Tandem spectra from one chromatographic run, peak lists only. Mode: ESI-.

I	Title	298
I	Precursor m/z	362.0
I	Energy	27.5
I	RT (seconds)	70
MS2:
210.9:100;
212.0:4

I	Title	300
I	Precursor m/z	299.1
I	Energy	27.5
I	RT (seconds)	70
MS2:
166.9:100

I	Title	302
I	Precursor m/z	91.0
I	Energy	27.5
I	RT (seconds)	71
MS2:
58.9:6;
70.9:9;
88.8:4;
90.9:100

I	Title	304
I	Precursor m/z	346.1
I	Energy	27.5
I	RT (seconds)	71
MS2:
211.0:100

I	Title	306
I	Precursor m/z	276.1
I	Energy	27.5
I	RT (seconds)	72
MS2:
100.9:43;
114.0:30;
143.1:4;
156.0:5;
160.4:5;
161.0:65;
186.0:100;
215.9:8;
258.1:16

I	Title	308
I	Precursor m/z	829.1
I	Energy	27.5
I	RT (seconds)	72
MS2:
340.9:14;
341.9:4;
442.6:5;
443.6:4;
485.1:4;
503.0:55;
504.1:24;
545.2:7;
546.3:4;
587.0:12;
588.1:8;
605.0:14;
606.0:6;
665.1:100;
666.2:60;
707.3:6;
708.2:6;
749.1:15;
750.1:17;
767.0:15;
768.0:11

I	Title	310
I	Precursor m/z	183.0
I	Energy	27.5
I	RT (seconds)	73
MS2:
138.9:6;
164.9:100

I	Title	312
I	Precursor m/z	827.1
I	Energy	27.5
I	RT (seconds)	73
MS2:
341.0:14;
383.2:7;
443.1:9;
485.2:3;
502.9:59;
545.2:6;
586.4:3;
587.1:13;
605.0:6;
665.0:100;
707.2:11;
748.6:6;
749.2:28;
766.9:19

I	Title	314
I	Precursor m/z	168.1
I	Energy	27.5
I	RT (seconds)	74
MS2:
123.4:14;
124.0:100;
125.0:4;
148.0:89;
149.1:4;
151.0:3;
168.1:4

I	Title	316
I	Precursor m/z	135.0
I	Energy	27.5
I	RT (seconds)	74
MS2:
92.0:3;
134.9:100

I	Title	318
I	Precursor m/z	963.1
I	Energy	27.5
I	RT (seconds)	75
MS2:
665.0:21;
767.2:8;
809.2:3;
827.0:100;
912.6:4

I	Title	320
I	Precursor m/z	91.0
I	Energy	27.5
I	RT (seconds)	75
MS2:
59.0:7;
70.8:11;
88.9:4;
90.9:100

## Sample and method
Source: Rattus norvegicus
Acquired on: Thermo Q Exactive Orbitrap
Preparation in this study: Brain hemisphere flash frozen in liquid nitrogen; reversed phase ACE Excel 2 C18-PFP column (100 x 2.1 mm, 2 um); Thermo Q Exactive Orbitrap, positive and negative modes.
This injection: method: negative mode, reversed phase C18-PFP; material: brain tissue; chromatography: Reversed phase; ACE Excel 2 C18-PFP (100 x 2.1mm, 2um)
Project: Cocaine administration and withdrawal
